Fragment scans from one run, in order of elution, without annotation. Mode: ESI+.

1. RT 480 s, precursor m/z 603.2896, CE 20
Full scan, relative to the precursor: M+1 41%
427.260 309
428.266 61
603.290 999

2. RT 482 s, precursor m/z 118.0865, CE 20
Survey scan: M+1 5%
118.086 999

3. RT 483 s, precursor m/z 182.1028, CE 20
69.034 999

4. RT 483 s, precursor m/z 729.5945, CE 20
118.087 999
184.074 512
729.585 145

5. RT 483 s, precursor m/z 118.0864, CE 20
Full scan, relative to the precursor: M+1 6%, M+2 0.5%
118.087 999

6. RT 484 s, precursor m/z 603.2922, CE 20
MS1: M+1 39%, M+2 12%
165.091 65
427.262 237
428.261 92
603.292 999

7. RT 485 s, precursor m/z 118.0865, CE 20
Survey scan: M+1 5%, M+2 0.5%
118.087 999

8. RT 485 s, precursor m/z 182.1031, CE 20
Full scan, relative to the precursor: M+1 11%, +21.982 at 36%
69.034 999

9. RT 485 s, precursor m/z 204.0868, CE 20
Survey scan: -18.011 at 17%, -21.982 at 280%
84.044 999

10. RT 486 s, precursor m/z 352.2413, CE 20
118.087 999
119.090 64
235.165 332

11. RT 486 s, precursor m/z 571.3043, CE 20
454.223 999

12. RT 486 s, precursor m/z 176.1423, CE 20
118.086 999
119.090 43

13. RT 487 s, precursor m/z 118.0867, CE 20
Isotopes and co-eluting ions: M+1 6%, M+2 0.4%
118.087 999

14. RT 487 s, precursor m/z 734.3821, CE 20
118.087 999
119.090 46
184.073 32
734.384 122

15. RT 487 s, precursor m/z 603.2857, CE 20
165.092 66
427.258 260
428.263 81
603.294 999

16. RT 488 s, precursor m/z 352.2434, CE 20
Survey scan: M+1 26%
118.087 999
119.090 62
235.164 376
236.168 46

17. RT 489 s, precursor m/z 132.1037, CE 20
84.081 999
132.103 878

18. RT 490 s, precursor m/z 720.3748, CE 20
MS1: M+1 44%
118.086 999
720.373 136

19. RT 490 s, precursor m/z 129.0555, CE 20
84.081 999

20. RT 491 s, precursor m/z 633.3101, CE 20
633.304 999

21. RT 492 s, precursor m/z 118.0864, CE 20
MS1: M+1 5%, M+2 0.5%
118.087 999

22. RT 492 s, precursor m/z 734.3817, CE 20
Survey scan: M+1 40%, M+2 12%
118.087 999
119.090 77
734.387 113

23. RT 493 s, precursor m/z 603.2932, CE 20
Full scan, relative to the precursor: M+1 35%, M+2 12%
165.093 57
427.260 258
428.263 79
603.293 999

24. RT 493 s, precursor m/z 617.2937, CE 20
165.093 224
441.276 999
442.279 329

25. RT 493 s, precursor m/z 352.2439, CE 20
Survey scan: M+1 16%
118.087 999
235.165 410

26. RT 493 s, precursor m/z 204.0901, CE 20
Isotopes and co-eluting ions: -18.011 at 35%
138.055 999

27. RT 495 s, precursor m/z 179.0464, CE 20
69.033 906
119.089 999

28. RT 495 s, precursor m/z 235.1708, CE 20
118.087 999
119.090 55

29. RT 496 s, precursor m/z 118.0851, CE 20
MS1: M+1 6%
72.081 17
118.087 999

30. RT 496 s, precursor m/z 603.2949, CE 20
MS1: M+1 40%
165.092 48
427.259 258
428.262 83
603.292 999

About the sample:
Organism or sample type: Homo sapiens
MS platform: Bruker Impact II QqTOF
Sample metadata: clinical group: compensated NAFLD-related cirrhosis; method: HILIC; SeQuant ZIC-pHILIC Column; Bruker Impact II QqTOF; material: serum; chromatography: HILIC; SeQuant ZIC-pHILIC Column
Dataset: Cirrhosis-related metabolomics study
